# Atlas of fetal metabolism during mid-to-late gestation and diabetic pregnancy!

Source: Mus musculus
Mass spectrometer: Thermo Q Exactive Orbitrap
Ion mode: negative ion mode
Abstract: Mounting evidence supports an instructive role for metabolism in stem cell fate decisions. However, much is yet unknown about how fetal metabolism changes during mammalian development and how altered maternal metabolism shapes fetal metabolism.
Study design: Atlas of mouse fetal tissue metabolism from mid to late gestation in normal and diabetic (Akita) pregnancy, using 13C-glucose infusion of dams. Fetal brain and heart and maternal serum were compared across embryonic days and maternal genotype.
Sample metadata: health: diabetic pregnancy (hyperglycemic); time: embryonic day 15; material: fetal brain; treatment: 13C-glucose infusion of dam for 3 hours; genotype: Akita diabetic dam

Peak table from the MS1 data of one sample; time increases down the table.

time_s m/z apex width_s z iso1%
1089 386.8797 3.8e4 24 - -
1089 343.8955 3.3e4 30 - -
1089 580.3104 3.2e4 17 2 108
1089 560.3143 3.2e4 20 - -
1089 515.8296 3.1e4 23 - -
1089 682.7676 2.9e4 13 1 68
1089 295.4046 2.8e4 20 - -
1089 100.9897 2.5e4 37 - -
1089 661.7755 2.5e4 13 - -
1089 555.8105 2.5e4 17 - -
1089 313.9018 2.5e4 30 - -
1089 633.2929 2.0e4 20 - -
1089 359.8906 1.8e4 34 - -
1092 559.8127 2.4e5 24 - -
1092 665.7768 2.4e5 24 1 10
1092 579.8083 2.0e5 24 1 17
1092 685.7716 1.9e5 24 1 13
1092 632.7898 1.4e5 24 1 25
1092 101.0108 1.3e5 24 - -
1092 484.8490 1.3e5 30 - -
1092 738.7545 1.3e5 20 1 28
1092 100.9740 9.5e4 17 - -
1092 791.7376 8.9e4 20 - -
1092 401.3687 8.8e4 27 - -
1092 526.8261 8.5e4 27 - -
1092 368.3827 8.1e4 24 2 58
1092 877.7052 7.5e4 17 - -
1092 601.8027 7.4e4 20 - -
1092 908.7051 7.4e4 20 - -
1092 123.0020 7.4e4 24 - -
1092 314.8991 7.4e4 30 - -
1092 897.7024 7.1e4 17 - -
1092 707.7672 6.9e4 20 - -
1092 844.7218 6.5e4 17 - -
1092 100.9799 6.2e4 24 - -
1092 760.7492 5.5e4 24 - -
1092 124.0002 5.4e4 31 - -
1092 122.9525 5.2e4 10 - -
1092 789.4019 4.9e4 17 - -
1092 613.2960 4.8e4 20 2 105
1092 732.0902 4.2e4 20 - -
1092 719.2606 4.0e4 20 2 69
1092 950.6856 3.8e4 17 - -
1092 838.0546 3.8e4 17 - -
1092 855.7216 3.7e4 17 - -
1092 666.2788 3.6e4 20 2 67
1092 813.7317 3.0e4 20 - -
1092 686.2752 2.9e4 13 2 85
1092 143.9143 2.7e4 23 - -
1092 739.2574 2.6e4 14 2 136
1092 141.0217 2.4e4 21 - -
1092 472.8486 2.3e4 27 - -
1092 588.7937 2.1e4 24 - -
1092 245.9768 1.8e4 68 - -
1092 621.8142 1.7e4 20 - -
1096 654.7856 1.3e5 20 - -
1096 771.7406 1.2e5 24 1 26
1096 100.9956 9.9e4 24 - -
1096 100.9870 7.8e4 31 - -
1096 160.9634 7.2e4 41 - -
1096 178.9743 6.6e4 37 - -
1096 683.4372 6.5e4 17 - -
1096 754.0805 6.2e4 17 - -
1096 187.9541 5.6e4 21 - -
1096 147.9615 5.4e4 24 - -
1096 749.7590 5.3e4 20 - -
1096 696.7751 5.3e4 24 - -
1096 246.9417 5.1e4 27 - -
1096 82.9733 4.8e4 55 - -
1096 983.6695 4.6e4 13 - -
1096 873.3772 4.3e4 13 - -
1096 100.9763 4.0e4 27 - -
1096 100.9979 3.9e4 31 - -
1096 866.7139 3.9e4 17 - -
1096 122.9700 3.7e4 31 - -
1096 860.0452 3.6e4 13 - -
1096 182.9790 3.4e4 79 - -
1096 189.0068 3.2e4 17 - -
1096 183.0237 3.1e4 21 - -
1096 81.9896 3.1e4 31 - -
1096 758.7495 3.0e4 27 - -
1096 440.8849 3.0e4 34 - -
1096 644.7831 3.0e4 13 - -
1096 253.9263 2.7e4 30 - -
1096 167.0139 2.4e4 21 - -
1096 792.2405 2.1e4 13 - -
1096 770.7409 2.0e4 17 - -
1099 145.9821 2.3e5 27 1 9
1099 96.9868 1.9e5 27 - -
1099 200.9562 1.7e5 55 - -
1099 100.0002 1.3e5 34 - -
1099 182.9549 1.2e5 241 - -
1099 277.9239 9.0e4 37 - -
1099 268.9238 8.9e4 31 - -
1099 378.8850 8.1e4 37 - -
1099 237.9313 6.4e4 24 - -
1099 356.9030 5.4e4 37 - -
1099 348.8872 4.8e4 27 - -
1099 165.9720 3.4e4 27 - -
1099 591.8011 3.2e4 24 - -
1099 99.0413 3.0e4 27 - -
1099 704.7631 2.5e4 20 - -
1099 292.9079 2.3e4 44 - -
1099 250.9391 2.2e4 17 - -
1103 134.9841 1.6e5 41 - -
1103 100.9569 1.4e5 21 - -
1103 182.8963 1.3e5 51 - -
1103 620.7816 1.1e5 17 - -
1103 726.7460 8.8e4 10 - -
1103 100.9876 8.7e4 34 - -
1103 673.7639 8.5e4 17 - -
1103 122.9294 8.2e4 21 - -
1103 567.7998 8.0e4 14 - -
1103 693.7590 7.6e4 14 1 31
1103 122.9507 7.4e4 21 - -
1103 746.7450 6.9e4 20 - -
1103 946.6611 6.8e4 17 - -
1103 122.9614 6.1e4 27 - -
1103 662.7713 5.8e4 24 - -
1103 779.7288 5.7e4 14 - -
1103 640.7771 5.6e4 17 - -
1103 143.0311 4.3e4 34 - -
1103 184.8925 4.3e4 48 - -
1103 832.7104 4.0e4 17 - -
1103 122.9835 3.8e4 17 - -
1103 609.7887 3.5e4 27 - -
1103 188.8698 3.5e4 21 - -
1103 100.9705 3.3e4 44 - -
1103 228.9568 2.8e4 21 - -
1103 114.9999 2.8e4 75 - -
1103 166.8988 2.8e4 17 - -
1103 84.9893 2.6e4 34 - -
1103 821.7173 2.4e4 20 - -
1103 144.9282 2.3e4 14 - -
1103 122.9471 2.2e4 21 - -
1103 166.9323 2.1e4 17 - -
1103 164.9768 2.1e4 14 - -
1103 99.0052 1.8e4 41 - -
1103 293.9191 1.8e4 27 - -
1106 375.8679 2.0e5 17 - -
1106 628.7687 1.9e5 14 - -
1106 456.8331 1.6e5 14 - -
1106 522.8043 1.4e5 14 - -
1106 840.6965 1.3e5 11 - -
1106 100.9946 1.2e5 24 - -
1106 734.7329 1.1e5 14 - -
1106 100.9734 9.3e4 31 - -
1106 562.7970 8.9e4 14 - -
1106 500.8233 7.4e4 14 - -
1106 100.9785 2.8e4 24 - -
1106 184.9931 2.6e4 44 - -
1106 144.9928 1.9e4 27 - -
1110 288.8950 1.8e5 17 - -
1110 101.0117 1.0e5 24 - -
1110 538.7784 1.0e5 14 - -
1110 100.9579 9.1e4 38 - -
1110 246.9032 5.5e4 17 - -
1110 123.0032 4.9e4 21 - -
1110 372.8770 3.4e4 14 - -
1110 418.8386 3.1e4 17 - -
1113 448.7884 2.3e5 14 - -
1113 187.9331 8.2e4 27 - -
1113 178.9328 7.6e4 38 - -
1113 328.8484 5.5e4 24 - -
1113 282.9024 3.1e4 14 - -
1113 138.9841 2.7e4 34 - -
1113 134.9716 2.6e4 20 - -
1113 253.9054 2.3e4 14 - -
1113 161.0442 1.4e4 24 - -
1116 464.7622 1.9e5 17 - -
1116 382.8170 1.8e5 14 - -
1116 116.9522 6.7e4 34 - -
1116 216.9298 6.5e4 38 - -
1116 570.7260 6.4e4 14 - -
1116 426.8067 6.2e4 17 - -
1116 266.9131 3.4e4 17 - -
1116 360.8351 3.4e4 24 - -
1120 404.8246 9.7e4 31 - -
1120 344.8222 8.8e4 27 - -
1120 442.7806 8.7e4 34 - -
1120 564.7185 6.6e4 13 - -
1120 138.9217 5.1e4 41 - -
1120 158.9489 5.0e4 38 - -
1120 602.6744 4.6e4 17 - -
1120 306.8667 3.0e4 24 - -
1120 444.7786 2.8e4 31 - -
1120 94.9690 2.6e4 75 - -
1120 520.7275 2.6e4 17 - -
1120 182.8650 2.2e4 27 - -
1124 182.9892 1.4e5 99 - -
1124 398.7908 1.4e5 34 - -
1124 72.9745 8.7e4 14 - -
1124 580.6920 7.2e4 35 - -
1124 482.7340 5.6e4 45 - -
1124 203.9072 5.4e4 34 - -
1124 504.7806 5.2e4 28 - -
1124 542.7363 5.1e4 24 - -
1124 642.6920 4.2e4 31 - -
1124 298.8753 3.7e4 35 - -
1124 680.6478 3.4e4 55 - -
